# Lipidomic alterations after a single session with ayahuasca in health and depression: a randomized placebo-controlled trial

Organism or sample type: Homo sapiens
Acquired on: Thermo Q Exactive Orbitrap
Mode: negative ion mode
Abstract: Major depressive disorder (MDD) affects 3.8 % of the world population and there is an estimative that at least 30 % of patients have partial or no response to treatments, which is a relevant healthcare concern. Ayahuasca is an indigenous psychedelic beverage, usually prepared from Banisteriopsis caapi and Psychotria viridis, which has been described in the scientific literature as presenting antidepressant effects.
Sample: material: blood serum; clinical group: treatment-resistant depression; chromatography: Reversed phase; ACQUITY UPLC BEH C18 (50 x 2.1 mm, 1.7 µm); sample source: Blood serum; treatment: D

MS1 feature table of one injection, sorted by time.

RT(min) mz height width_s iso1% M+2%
6.53 300.263 8.8e4 26 - -
6.53 469.312 7.9e4 17 - -
6.53 347.878 7.3e4 14 - -
6.53 336.952 6.9e4 20 - -
6.53 255.124 6.5e4 12 - -
6.55 146.960 1.4e5 17 - -
6.55 217.086 1.3e5 13 - -
6.55 345.155 8.9e4 32 - -
6.55 187.134 8.8e4 98 - -
6.55 259.155 7.2e4 12 - -
6.56 224.023 1.1e5 27 - -
6.56 431.228 8.6e4 56 - -
6.56 211.931 8.3e4 13 - -
6.56 139.007 7.3e4 12 - -
6.58 113.061 9.6e4 56 - -
6.58 300.081 8.8e4 21 - -
6.58 285.207 6.8e4 8 - -
6.59 194.928 1.3e5 17 - -
6.59 418.913 6.8e4 15 - -
6.60 428.915 7.7e4 31 - -
6.60 131.061 7.6e4 17 - -
6.61 385.970 1.2e5 54 - -
6.61 580.362 9.4e4 8 - -
6.61 572.805 7.4e4 34 - -
6.61 331.176 7.3e4 36 - -
6.61 389.182 7.3e4 40 - -
6.63 201.077 1.0e5 120 - -
6.63 157.036 9.2e4 37 - -
6.63 213.113 7.7e4 12 - -
6.63 569.223 7.7e4 10 - -
6.63 508.812 7.1e4 6 - -
6.64 189.007 7.2e4 29 - -
6.65 407.282 8.5e4 12 - -
6.65 371.171 8.5e4 31 - -
6.65 591.280 7.6e4 7 - -
6.65 315.181 6.7e4 18 - -
6.66 393.905 1.3e5 24 - -
6.66 122.033 9.3e4 118 - -
6.66 217.108 9.0e4 44 - -
6.66 465.352 7.4e4 15 - -
6.66 285.207 7.0e4 22 - -
6.66 376.891 6.8e4 9 - -
6.67 543.229 7.7e4 49 - -
6.67 283.192 6.9e4 7 - -
6.69 539.346 7.6e4 5 - -
6.69 403.197 7.4e4 26 - -
6.69 550.839 6.5e4 9 - -
6.70 185.028 6.7e4 8 - -
6.71 140.986 7.2e4 9 - -
6.71 451.876 6.5e4 7 - -
6.72 412.874 9.4e4 10 - -
6.72 513.303 7.9e4 5 - -
6.72 475.254 6.8e4 7 - -
6.74 146.960 1.3e5 9 - -
6.74 229.045 7.4e4 27 - -
6.75 465.334 1.2e5 6 - -
6.75 140.974 9.7e4 11 - -
6.75 357.192 9.6e4 40 - -
6.76 141.026 6.8e4 9 - -
6.77 465.342 1.7e5 9 - -
6.77 216.920 9.9e4 8 - -
6.77 215.165 6.5e4 30 - -
6.78 539.345 7.9e4 9 - -
6.78 543.230 7.1e4 18 - -
6.78 147.970 7.1e4 13 - -
6.78 391.305 6.7e4 10 - -
6.80 218.963 7.1e4 7 - -
6.81 327.254 7.7e4 34 - -
6.81 283.192 7.3e4 7 - -
6.82 541.323 1.3e5 19 - -
6.82 434.932 1.0e5 87 - -
6.82 290.906 7.7e4 21 - -
6.82 508.357 7.6e4 25 - -
6.82 146.918 7.4e4 115 - -
6.82 271.191 7.3e4 9 - -
6.82 225.113 7.2e4 12 - -
6.82 257.240 6.6e4 14 - -
6.83 209.004 8.8e4 21 - -
6.83 343.176 8.3e4 41 - -
6.83 531.283 6.9e4 11 - -
6.85 410.163 8.0e4 15 - -
6.85 375.203 7.4e4 10 - -
6.85 249.150 7.4e4 18 - -
6.85 376.944 7.0e4 6 - -
6.86 141.011 2.6e5 26 - -
6.86 217.017 1.3e5 40 - -
6.86 424.856 8.4e4 38 - -
6.87 229.108 7.9e4 26 - -
6.87 490.873 7.7e4 20 - -
6.87 149.061 7.5e4 47 - -
6.87 289.129 7.0e4 11 - -
6.87 303.145 6.6e4 17 - -
6.88 159.103 9.3e4 90 - -
6.88 549.259 7.9e4 10 - -
6.88 291.008 6.8e4 8 - -
6.88 451.875 6.6e4 7 - -
6.89 237.951 8.7e4 85 - -
6.89 214.189 7.5e4 10 - -
6.89 316.925 6.8e4 12 - -
6.91 407.282 9.4e4 8 - -
6.91 230.028 9.3e4 38 - -
6.91 176.981 9.2e4 65 - -
6.92 255.961 1.0e5 81 - -
6.92 371.171 7.7e4 9 - -
6.92 361.187 7.6e4 24 - -
6.93 217.086 1.1e5 8 - -
6.93 219.999 1.0e5 15 - -
6.93 569.222 9.3e4 17 - -
6.94 206.980 9.2e4 21 - -
6.94 233.979 9.2e4 46 - -
6.94 406.936 9.0e4 44 - -
6.94 301.166 7.8e4 24 - -
6.94 280.236 7.1e4 14 - -
6.94 435.861 6.8e4 4 - -
6.96 165.041 9.3e4 10 - -
6.96 169.017 8.2e4 27 - -
6.96 572.804 7.6e4 10 - -
6.96 555.303 7.3e4 12 - -
6.97 146.960 1.2e5 5 - -
6.97 123.056 7.8e4 40 - -
6.97 290.906 7.3e4 17 - -
6.98 300.081 1.1e5 8 - -
6.98 157.994 8.2e4 13 - -
6.98 341.196 7.3e4 18 - -
6.98 508.813 6.6e4 17 - -
6.99 415.234 7.8e4 16 - -
7.02 522.239 1.2e5 17 - -
7.02 347.878 7.8e4 17 - -
7.02 283.155 6.8e4 7 - -
7.03 140.973 1.1e5 15 - -
7.03 172.106 7.9e4 21 - -
7.03 249.150 6.6e4 4 - -
7.04 636.349 1.5e5 11 - -
7.04 221.999 9.4e4 93 - -
7.04 331.176 8.1e4 12 - -
7.04 435.861 7.2e4 7 - -
7.04 223.028 7.1e4 10 - -
7.05 147.963 1.7e5 118 - -
7.05 149.009 8.2e4 11 - -
7.05 283.192 7.9e4 15 - -
7.05 213.077 7.2e4 16 - -
7.05 510.329 7.0e4 6 - -
7.05 213.113 6.5e4 14 - -
7.07 140.972 1.3e5 29 - -
7.07 300.263 8.4e4 37 - -
7.07 358.952 8.0e4 10 - -
7.08 393.278 1.7e5 6 - -
7.08 352.949 9.8e4 34 - -
7.08 369.301 8.6e4 29 - -
7.08 259.155 7.1e4 40 - -
7.09 316.925 7.3e4 11 - -
7.09 371.207 6.7e4 6 - -
7.10 378.985 9.0e4 28 - -
7.10 161.045 7.6e4 11 - -
7.10 311.296 6.8e4 4 - -
7.12 141.011 2.7e5 21 - -
7.12 216.920 9.8e4 11 - -
7.12 336.952 8.0e4 36 - -
7.12 131.061 7.8e4 18 - -
7.12 371.170 7.6e4 4 - -
7.12 457.998 7.4e4 25 - -
7.12 257.239 7.2e4 12 - -
7.12 253.144 7.0e4 13 - -
7.12 140.986 6.8e4 13 - -
7.13 345.155 9.1e4 19 - -
7.13 543.230 7.7e4 27 - -
7.13 125.043 7.5e4 30 - -
7.13 229.108 7.1e4 6 - -
7.13 230.934 7.0e4 7 - -
7.14 407.265 9.2e4 54 - -
7.14 213.015 7.1e4 13 - -
7.14 539.348 6.8e4 9 - -
7.15 188.972 8.6e4 32 - -
7.15 572.805 8.1e4 6 - -
7.15 492.247 7.8e4 8 - -
7.16 145.087 7.8e4 29 - -
7.16 418.913 6.9e4 23 - -
7.18 356.977 8.9e4 40 - -
7.18 197.118 7.4e4 11 - -
7.18 274.962 7.2e4 28 - -
7.19 168.030 8.7e4 73 - -
7.20 255.124 9.2e4 46 - -
7.20 314.916 9.1e4 44 - -
7.20 225.113 8.2e4 27 - -
7.20 183.033 7.7e4 11 - -
7.20 319.034 7.5e4 3 - -
7.20 139.007 7.5e4 10 - -
7.20 361.224 6.5e4 4 - -
7.21 469.312 1.0e5 17 - -
7.21 474.854 9.7e4 46 - -
7.21 117.056 9.6e4 40 - -
7.24 165.041 8.0e4 16 - -
7.24 136.863 7.4e4 38 - -
7.24 391.316 6.7e4 3 - -
7.25 253.144 6.9e4 13 - -
7.25 410.162 6.9e4 7 - -
7.26 142.012 7.2e4 27 - -
7.26 215.165 6.8e4 12 - -
7.26 391.306 6.7e4 7 - -
7.27 141.012 2.6e5 21 - -
